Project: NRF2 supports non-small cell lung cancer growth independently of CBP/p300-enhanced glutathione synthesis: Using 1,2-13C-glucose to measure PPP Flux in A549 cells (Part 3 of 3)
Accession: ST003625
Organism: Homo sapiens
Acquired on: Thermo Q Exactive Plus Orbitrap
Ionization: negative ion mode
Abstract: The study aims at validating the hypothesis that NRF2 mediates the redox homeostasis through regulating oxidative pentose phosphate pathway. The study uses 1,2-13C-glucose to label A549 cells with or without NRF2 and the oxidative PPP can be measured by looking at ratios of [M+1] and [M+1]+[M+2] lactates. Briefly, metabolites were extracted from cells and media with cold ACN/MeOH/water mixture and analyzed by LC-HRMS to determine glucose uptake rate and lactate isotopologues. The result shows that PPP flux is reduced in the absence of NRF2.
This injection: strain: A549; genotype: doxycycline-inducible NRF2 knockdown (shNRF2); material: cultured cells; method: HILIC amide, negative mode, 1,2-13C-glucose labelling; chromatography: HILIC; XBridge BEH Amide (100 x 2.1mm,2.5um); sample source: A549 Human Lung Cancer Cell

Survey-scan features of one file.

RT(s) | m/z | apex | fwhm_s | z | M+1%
251 | 548.900 | 3.2e6 | 2 | 1 | 17
251 | 238.994 | 3.2e6 | 5 | - | -
251 | 240.952 | 2.5e6 | 3 | 1 | 5
251 | 245.043 | 2.1e6 | 2 | 1 | 8
251 | 532.926 | 1.4e6 | 3 | 1 | 17
251 | 646.877 | 1.1e6 | 2 | 1 | 21
251 | 422.891 | 8.7e5 | 3 | - | -
251 | 632.861 | 7.7e5 | 2 | 1 | 16
251 | 518.910 | 7.0e5 | 3 | 1 | 13
251 | 132.945 | 6.1e5 | 4 | - | -
251 | 249.057 | 3.9e5 | 2 | - | -
251 | 454.918 | 3.7e5 | 2 | - | -
251 | 139.975 | 5.2e5 | 3 | - | -
251 | 158.995 | 1.2e6 | 2 | 1 | 9
252 | 308.940 | 3.4e5 | 4 | - | -
252 | 140.962 | 4.5e5 | 1 | - | -
252 | 137.036 | 3.1e5 | 3 | - | -
252 | 401.944 | 5.4e5 | 1 | - | -
252 | 483.947 | 4.2e5 | 1 | - | -
252 | 303.967 | 2.9e5 | 1 | - | -
253 | 254.988 | 4.3e6 | 1 | - | -
253 | 191.973 | 1.8e6 | 1 | - | -
253 | 385.970 | 7.3e5 | 1 | - | -
253 | 282.006 | 4.9e5 | 1 | - | -
253 | 516.951 | 4.5e5 | 5 | - | -
253 | 418.974 | 1.8e6 | 1 | 1 | 11
253 | 369.996 | 1.8e6 | 1 | - | -
253 | 64.969 | 1.3e6 | 1 | - | -
253 | 287.993 | 1.0e6 | 1 | - | -
253 | 500.978 | 1.0e6 | 1 | - | -
253 | 404.959 | 9.2e5 | 1 | - | -
253 | 467.973 | 6.8e5 | 1 | - | -
253 | 355.980 | 6.6e5 | 1 | - | -
253 | 292.966 | 3.7e5 | 1 | - | -
253 | 549.976 | 3.6e5 | 1 | - | -
253 | 194.963 | 3.3e5 | 1 | - | -
253 | 306.982 | 2.0e6 | 2 | - | -
253 | 451.999 | 1.6e6 | 1 | - | -
253 | 582.981 | 6.3e5 | 1 | - | -
253 | 486.962 | 4.7e5 | 1 | - | -
253 | 500.997 | 3.8e5 | 1 | - | -
253 | 388.985 | 2.4e6 | 2 | - | -
253 | 470.988 | 1.8e6 | 2 | - | -
253 | 124.006 | 1.5e6 | 2 | - | -
253 | 552.991 | 1.3e6 | 2 | 1 | 15
253 | 145.964 | 1.2e6 | 2 | - | -
253 | 258.003 | 1.1e6 | 2 | - | -
253 | 403.020 | 1.1e6 | 2 | - | -
253 | 321.017 | 9.7e5 | 1 | - | -
253 | 534.002 | 9.2e5 | 1 | - | -
253 | 374.969 | 3.8e5 | 1 | - | -
254 | 135.029 | 4.7e6 | 3 | - | -
254 | 567.007 | 4.1e6 | 2 | 1 | 18
254 | 600.032 | 3.3e6 | 2 | 1 | 19
254 | 340.006 | 2.8e6 | 2 | - | -
254 | 422.009 | 2.4e6 | 2 | 1 | 8
254 | 682.035 | 1.7e6 | 2 | - | -
254 | 504.012 | 1.6e6 | 2 | - | -
254 | 586.015 | 9.7e5 | 2 | - | -
254 | 485.023 | 8.4e5 | 2 | - | -
254 | 634.995 | 7.3e5 | 3 | - | -
254 | 616.005 | 7.3e5 | 1 | - | -
254 | 668.018 | 6.4e5 | 1 | - | -
254 | 266.032 | 6.3e5 | 2 | - | -
254 | 716.996 | 5.4e5 | 1 | - | -
254 | 203.017 | 3.3e5 | 1 | - | -
254 | 141.069 | 3.6e6 | 2 | 1 | 5
254 | 649.010 | 2.3e6 | 3 | - | -
254 | 217.033 | 1.8e6 | 4 | - | -
254 | 731.013 | 9.3e5 | 2 | - | -
254 | 118.968 | 6.2e5 | 2 | - | -
254 | 764.038 | 5.9e5 | 2 | - | -
254 | 99.005 | 3.5e5 | 2 | - | -
254 | 141.007 | 1.5e6 | 5 | - | -
254 | 456.972 | 3.6e5 | 2 | - | -
254 | 276.992 | 4.8e6 | 6 | - | -
254 | 141.008 | 2.4e6 | 4 | - | -
254 | 219.042 | 1.1e6 | 2 | - | -
254 | 305.191 | 5.5e5 | 2 | - | -
254 | 344.980 | 5.3e5 | 6 | - | -
254 | 465.052 | 4.4e5 | 1 | - | -
254 | 383.049 | 4.2e5 | 2 | - | -
254 | 452.016 | 2.9e5 | 2 | - | -
255 | 523.002 | 3.2e6 | 7 | - | -
255 | 605.005 | 2.2e6 | 9 | - | -
255 | 648.047 | 1.6e6 | 3 | - | -
255 | 79.450 | 9.1e5 | 2 | - | -
255 | 222.913 | 6.7e5 | 6 | - | -
255 | 249.977 | 4.1e5 | 2 | - | -
255 | 155.031 | 3.6e5 | 2 | - | -
255 | 223.125 | 3.5e5 | 2 | - | -
255 | 144.024 | 3.1e5 | 2 | - | -
255 | 440.998 | 4.6e6 | 10 | 1 | 12
255 | 484.040 | 3.2e6 | 3 | - | -
255 | 90.046 | 3.0e6 | 1 | - | -
255 | 294.058 | 2.2e6 | 4 | - | -
255 | 194.988 | 1.3e6 | 5 | - | -
255 | 304.853 | 1.2e6 | 5 | - | -
255 | 663.066 | 1.1e6 | 3 | - | -
255 | 386.783 | 9.5e5 | 5 | - | -
255 | 305.038 | 8.7e5 | 5 | - | -
255 | 254.053 | 7.1e5 | 3 | - | -
255 | 826.069 | 6.9e5 | 2 | - | -
255 | 64.452 | 4.9e5 | 2 | - | -
255 | 387.266 | 4.4e5 | 2 | - | -
255 | 469.350 | 4.2e5 | 2 | - | -
255 | 458.063 | 2.5e6 | 3 | - | -
255 | 116.971 | 2.0e6 | 9 | - | -
255 | 363.077 | 1.5e6 | 2 | - | -
255 | 540.066 | 1.4e6 | 2 | - | -
255 | 362.982 | 7.1e5 | 9 | - | -
255 | 201.076 | 6.6e5 | 2 | - | -
255 | 109.985 | 5.6e5 | 2 | - | -
256 | 199.069 | 4.6e6 | 2 | - | -
256 | 402.037 | 3.6e6 | 3 | 1 | 16
256 | 320.034 | 3.1e6 | 3 | - | -
256 | 566.043 | 2.5e6 | 3 | 1 | 15
256 | 527.082 | 1.3e6 | 2 | - | -
256 | 241.080 | 1.2e6 | 2 | - | -
256 | 609.086 | 1.1e6 | 2 | - | -
256 | 281.073 | 7.9e5 | 2 | - | -
256 | 691.089 | 7.0e5 | 2 | - | -
256 | 468.705 | 6.0e5 | 6 | - | -
256 | 432.027 | 3.3e5 | 2 | - | -
256 | 744.066 | 2.6e6 | 3 | 1 | 19
256 | 620.024 | 2.4e6 | 18 | - | -
256 | 445.079 | 2.1e6 | 2 | - | -
256 | 238.031 | 1.4e6 | 3 | - | -
256 | 210.007 | 1.0e6 | 12 | - | -
256 | 362.045 | 8.9e5 | 2 | - | -
256 | 730.051 | 7.3e5 | 3 | - | -
256 | 485.044 | 6.4e5 | 2 | - | -
256 | 704.073 | 6.0e5 | 2 | - | -
256 | 306.017 | 5.7e5 | 4 | - | -
256 | 158.938 | 5.3e5 | 2 | - | -
256 | 95.980 | 5.1e5 | 5 | - | -
256 | 280.042 | 3.8e5 | 2 | - | -
256 | 73.564 | 3.0e5 | 2 | - | -
256 | 79.450 | 9.9e5 | 1 | - | -
256 | 141.005 | 8.8e5 | 5 | - | -
256 | 664.069 | 8.3e5 | 2 | - | -
256 | 68.781 | 5.8e5 | 3 | - | -
256 | 426.982 | 3.8e5 | 3 | - | -
256 | 376.061 | 3.1e6 | 4 | - | -
256 | 198.038 | 1.2e6 | 4 | - | -
256 | 687.008 | 1.1e6 | 6 | - | -
256 | 223.031 | 8.3e5 | 6 | - | -
256 | 61.338 | 4.2e5 | 6 | - | -
257 | 457.019 | 1.4e6 | 5 | - | -
257 | 621.025 | 7.7e5 | 8 | - | -
257 | 524.005 | 5.4e5 | 5 | - | -
257 | 70.450 | 4.5e5 | 2 | - | -
257 | 703.029 | 3.7e5 | 2 | - | -
257 | 241.092 | 1.1e6 | 2 | - | -
257 | 77.893 | 3.2e5 | 4 | - | -
257 | 376.072 | 4.2e6 | 2 | 1 | 13
257 | 458.077 | 3.2e6 | 2 | 1 | 23
257 | 622.083 | 2.1e6 | 1 | - | -
257 | 198.049 | 1.3e6 | 3 | - | -
257 | 79.450 | 8.7e5 | 1 | - | -
257 | 294.069 | 3.2e6 | 2 | - | -
257 | 130.061 | 2.5e6 | 2 | - | -
257 | 370.012 | 5.9e5 | 3 | - | -
257 | 126.955 | 5.1e5 | 3 | - | -
257 | 95.980 | 5.0e5 | 3 | - | -
257 | 526.063 | 4.8e5 | 2 | - | -
257 | 206.004 | 4.4e5 | 3 | - | -
258 | 124.001 | 4.8e6 | 6 | - | -
258 | 540.080 | 1.9e6 | 2 | - | -
258 | 61.226 | 1.4e6 | 13 | - | -
258 | 127.046 | 7.2e5 | 8 | - | -
258 | 444.060 | 6.4e5 | 2 | - | -
258 | 362.056 | 5.8e5 | 2 | - | -
258 | 470.015 | 5.4e5 | 2 | - | -
258 | 79.562 | 3.0e5 | 2 | - | -
258 | 716.043 | 5.1e6 | 19 | - | -
258 | 141.023 | 2.9e6 | 21 | - | -
258 | 635.041 | 2.7e6 | 19 | - | -
258 | 304.995 | 5.3e5 | 5 | - | -
258 | 117.258 | 5.2e5 | 21 | - | -
258 | 144.024 | 3.9e5 | 2 | - | -
258 | 88.561 | 3.3e5 | 2 | - | -
258 | 305.009 | 1.8e6 | 6 | - | -
258 | 223.011 | 7.0e5 | 2 | - | -
258 | 171.027 | 5.3e5 | 11 | - | -
259 | 305.042 | 1.8e6 | 19 | - | -
259 | 305.195 | 1.3e6 | 7 | - | -
259 | 387.273 | 1.2e6 | 6 | - | -
259 | 61.338 | 8.1e5 | 7 | - | -
259 | 472.038 | 7.8e5 | 6 | - | -
259 | 469.358 | 6.9e5 | 7 | - | -
259 | 73.028 | 4.4e5 | 2 | - | -
259 | 119.034 | 3.7e5 | 3 | - | -
259 | 70.338 | 2.8e6 | 19 | - | -
259 | 783.027 | 1.7e6 | 10 | - | -
259 | 166.995 | 1.4e6 | 2 | - | -
259 | 223.008 | 1.0e6 | 6 | - | -
259 | 879.045 | 9.4e5 | 9 | - | -
259 | 223.127 | 7.8e5 | 7 | - | -
259 | 70.337 | 7.1e5 | 19 | - | -
259 | 145.013 | 6.4e5 | 2 | - | -
259 | 444.985 | 6.1e5 | 9 | - | -
259 | 551.452 | 4.4e5 | 4 | - | -
259 | 248.999 | 1.5e6 | 2 | - | -
259 | 495.009 | 9.0e5 | 2 | - | -
259 | 577.012 | 8.4e5 | 2 | - | -
259 | 101.023 | 7.4e5 | 3 | - | -
259 | 413.006 | 6.4e5 | 2 | - | -
260 | 223.005 | 4.1e5 | 2 | - | -
260 | 158.938 | 4.0e5 | 2 | - | -
260 | 331.003 | 8.6e5 | 2 | - | -
260 | 95.981 | 4.1e5 | 3 | - | -
260 | 280.979 | 8.9e5 | 11 | - | -
260 | 96.757 | 7.8e5 | 20 | - | -
260 | 554.040 | 7.1e5 | 11 | - | -
260 | 68.781 | 6.0e5 | 3 | - | -
260 | 514.051 | 4.4e5 | 3 | - | -
261 | 225.024 | 1.9e6 | 21 | - | -
261 | 454.997 | 5.6e5 | 7 | - | -
261 | 703.029 | 4.6e5 | 3 | - | -
261 | 119.053 | 3.3e5 | 4 | - | -
261 | 259.091 | 1.8e6 | 2 | - | -
261 | 350.045 | 7.5e5 | 3 | - | -
261 | 799.048 | 4.8e5 | 2 | - | -
261 | 717.045 | 1.8e6 | 17 | - | -
261 | 186.038 | 1.6e6 | 4 | - | -
261 | 386.993 | 7.8e5 | 20 | - | -
261 | 692.073 | 6.8e5 | 4 | - | -
261 | 446.064 | 4.4e6 | 3 | - | -
261 | 282.057 | 3.9e6 | 3 | - | -
261 | 364.061 | 3.8e6 | 4 | 1 | 17
261 | 528.067 | 2.4e6 | 3 | 1 | 18
261 | 610.070 | 1.6e6 | 3 | - | -
261 | 304.851 | 1.3e6 | 7 | - | -
261 | 390.034 | 9.0e5 | 14 | - | -
261 | 222.912 | 7.1e5 | 8 | - | -
261 | 432.048 | 5.8e5 | 2 | - | -
261 | 141.964 | 3.2e5 | 3 | - | -
262 | 117.018 | 1.0e6 | 2 | - | -
262 | 156.990 | 4.3e5 | 8 | - | -
262 | 468.702 | 7.8e5 | 8 | - | -
262 | 144.024 | 3.8e5 | 5 | - | -
262 | 526.987 | 3.8e5 | 4 | - | -
262 | 77.892 | 3.2e5 | 2 | - | -
262 | 141.025 | 1.8e6 | 21 | - | -
262 | 305.000 | 9.2e5 | 13 | - | -
262 | 784.030 | 7.0e5 | 6 | - | -
262 | 221.004 | 5.5e5 | 2 | - | -
262 | 223.008 | 9.7e5 | 8 | - | -
262 | 447.067 | 8.3e5 | 3 | - | -
262 | 283.061 | 4.4e5 | 3 | - | -
262 | 179.037 | 4.0e5 | 4 | - | -
263 | 195.050 | 1.2e6 | 7 | - | -
263 | 386.781 | 1.1e6 | 7 | - | -
263 | 68.781 | 5.2e5 | 4 | - | -
263 | 308.031 | 6.5e5 | 14 | - | -
263 | 119.034 | 5.0e5 | 2 | - | -
263 | 662.063 | 2.1e6 | 3 | 1 | 18
263 | 229.080 | 3.9e5 | 2 | - | -
264 | 580.059 | 3.5e6 | 2 | 1 | 19
264 | 252.047 | 3.3e6 | 2 | 1 | 12
264 | 744.066 | 1.3e6 | 2 | - | -
264 | 141.028 | 1.0e6 | 4 | - | -
264 | 197.057 | 6.6e5 | 3 | - | -
264 | 359.999 | 4.6e5 | 4 | - | -
264 | 89.043 | 4.6e5 | 3 | - | -
264 | 550.614 | 4.1e5 | 6 | - | -
264 | 566.044 | 4.5e6 | 3 | 1 | 24
264 | 74.024 | 4.8e6 | 3 | 1 | 7
264 | 648.047 | 3.0e6 | 2 | 1 | 25
264 | 142.011 | 9.9e5 | 3 | - | -
264 | 197.006 | 6.7e5 | 2 | - | -
264 | 305.047 | 6.2e5 | 3 | - | -
264 | 249.976 | 3.1e5 | 2 | - | -
264 | 238.031 | 3.0e6 | 2 | 1 | 13
264 | 730.051 | 1.8e6 | 2 | - | -
264 | 306.019 | 8.1e5 | 4 | - | -
264 | 127.005 | 6.3e5 | 1 | - | -
264 | 294.983 | 5.1e5 | 6 | - | -
264 | 73.028 | 4.5e5 | 4 | - | -
265 | 115.003 | 5.2e5 | 1 | - | -
265 | 799.048 | 5.0e5 | 4 | - | -
265 | 126.955 | 4.8e5 | 3 | - | -
265 | 387.273 | 1.2e6 | 6 | - | -
265 | 79.450 | 1.1e6 | 2 | - | -
265 | 127.047 | 6.2e5 | 8 | - | -
265 | 382.995 | 4.7e5 | 2 | - | -
265 | 348.065 | 1.3e6 | 2 | - | -
265 | 386.986 | 5.1e5 | 7 | - | -
266 | 184.059 | 2.5e6 | 2 | - | -
266 | 649.010 | 4.6e5 | 3 | - | -
266 | 102.055 | 1.6e6 | 3 | - | -
266 | 430.068 | 1.3e6 | 2 | - | -
266 | 512.072 | 1.1e6 | 2 | - | -
266 | 266.062 | 6.6e5 | 2 | - | -
266 | 155.032 | 4.4e5 | 8 | - | -
266 | 444.985 | 4.3e5 | 3 | - | -
266 | 798.046 | 1.3e6 | 5 | - | -
266 | 76.256 | 8.1e5 | 21 | - | -
266 | 82.002 | 7.6e5 | 4 | - | -
266 | 469.358 | 7.0e5 | 7 | - | -
266 | 387.006 | 1.5e6 | 19 | - | -
266 | 143.023 | 6.1e5 | 28 | - | -
266 | 551.451 | 4.1e5 | 3 | - | -
266 | 137.759 | 3.4e5 | 3 | - | -
267 | 387.047 | 1.3e6 | 14 | - | -
267 | 550.989 | 6.3e5 | 5 | - | -
267 | 158.938 | 4.9e5 | 3 | - | -
267 | 280.979 | 4.6e5 | 5 | - | -
267 | 141.035 | 8.9e5 | 2 | - | -
267 | 70.450 | 4.2e5 | 8 | - | -
267 | 61.338 | 7.5e5 | 11 | - | -
267 | 636.044 | 4.3e5 | 9 | - | -
267 | 442.002 | 4.2e5 | 2 | - | -
267 | 141.027 | 1.3e6 | 5 | - | -
267 | 246.042 | 5.2e5 | 4 | - | -
268 | 288.008 | 3.9e5 | 3 | - | -
268 | 114.935 | 3.8e5 | 3 | - | -
268 | 154.098 | 4.6e5 | 2 | - | -
268 | 179.037 | 3.7e5 | 1 | - | -
268 | 462.109 | 2.9e6 | 2 | - | -
268 | 544.112 | 1.7e6 | 2 | - | -
268 | 284.087 | 9.6e5 | 2 | - | -
268 | 448.093 | 4.2e5 | 2 | - | -
268 | 359.999 | 4.0e5 | 3 | - | -
268 | 109.985 | 3.4e5 | 5 | - | -
268 | 97.026 | 3.0e5 | 1 | - | -
268 | 380.106 | 4.3e6 | 2 | 1 | 18
268 | 626.115 | 1.5e6 | 2 | - | -
268 | 228.068 | 9.1e5 | 3 | - | -
268 | 264.010 | 6.8e5 | 2 | - | -
268 | 362.036 | 6.5e5 | 2 | - | -
268 | 708.118 | 6.0e5 | 2 | - | -
269 | 473.074 | 2.3e6 | 3 | - | -
269 | 442.032 | 1.9e6 | 2 | 1 | 22
269 | 524.036 | 1.4e6 | 2 | - | -
269 | 637.081 | 8.7e5 | 3 | - | -
269 | 196.022 | 8.0e5 | 2 | - | -
269 | 278.026 | 3.7e6 | 2 | - | -
269 | 256.044 | 1.4e6 | 2 | - | -
269 | 606.039 | 1.3e6 | 2 | - | -
269 | 719.084 | 5.3e5 | 2 | - | -
269 | 283.264 | 4.7e5 | 13 | - | -
269 | 346.014 | 4.1e5 | 2 | - | -
269 | 391.071 | 3.0e6 | 3 | - | -
269 | 360.029 | 2.4e6 | 2 | 1 | 23
269 | 555.078 | 1.5e6 | 2 | - | -
269 | 127.050 | 6.9e5 | 2 | - | -
269 | 304.851 | 1.2e6 | 7 | - | -
269 | 280.033 | 9.0e5 | 2 | - | -
269 | 179.037 | 5.9e5 | 3 | - | -
269 | 258.050 | 3.7e5 | 1 | - | -
269 | 141.965 | 3.4e5 | 4 | - | -
270 | 309.068 | 2.5e6 | 3 | - | -
270 | 118.968 | 4.9e5 | 7 | - | -
270 | 124.000 | 5.0e6 | 3 | - | -
270 | 305.038 | 1.1e6 | 1 | - | -
270 | 454.997 | 5.0e5 | 2 | - | -
270 | 146.064 | 4.0e5 | 3 | - | -
270 | 308.031 | 4.8e5 | 8 | - | -
271 | 305.009 | 1.6e6 | 4 | - | -
271 | 386.780 | 1.0e6 | 7 | - | -
271 | 222.912 | 7.5e5 | 8 | - | -
271 | 468.701 | 5.8e5 | 9 | - | -
271 | 197.057 | 5.6e5 | 4 | - | -
271 | 73.028 | 4.8e5 | 6 | - | -
271 | 288.008 | 5.5e5 | 5 | - | -
271 | 172.022 | 1.5e6 | 3 | - | -
271 | 469.002 | 8.2e5 | 2 | - | -
271 | 223.011 | 7.3e5 | 4 | - | -
271 | 155.032 | 5.2e5 | 2 | - | -
271 | 336.029 | 5.2e5 | 3 | - | -
271 | 95.980 | 4.8e5 | 13 | - | -
271 | 268.042 | 3.5e6 | 3 | - | -
271 | 156.990 | 4.6e5 | 3 | - | -
272 | 231.060 | 1.6e6 | 1 | - | -
272 | 82.002 | 8.1e5 | 5 | - | -
272 | 140.998 | 8.9e5 | 2 | - | -
272 | 320.997 | 4.0e5 | 2 | - | -
272 | 258.071 | 2.0e6 | 2 | - | -
272 | 445.043 | 1.2e6 | 2 | - | -
272 | 399.037 | 1.0e6 | 2 | - | -
272 | 126.995 | 5.8e5 | 4 | - | -
272 | 541.062 | 4.8e6 | 2 | - | -
272 | 113.034 | 3.3e6 | 3 | - | -
272 | 199.033 | 2.6e6 | 2 | - | -
272 | 114.019 | 1.4e6 | 3 | - | -
272 | 285.082 | 1.2e6 | 2 | - | -
272 | 363.040 | 9.2e5 | 3 | - | -
272 | 317.035 | 8.1e5 | 2 | - | -
272 | 305.000 | 6.7e5 | 6 | - | -
272 | 787.072 | 6.2e5 | 3 | - | -
272 | 362.982 | 6.1e5 | 5 | - | -
272 | 111.019 | 5.0e5 | 6 | - | -
272 | 95.024 | 4.0e5 | 3 | - | -
273 | 705.068 | 1.7e6 | 2 | - | -
273 | 305.196 | 1.1e6 | 7 | - | -
273 | 387.274 | 8.9e5 | 7 | - | -
273 | 609.050 | 7.4e5 | 2 | - | -
273 | 223.127 | 6.7e5 | 9 | - | -
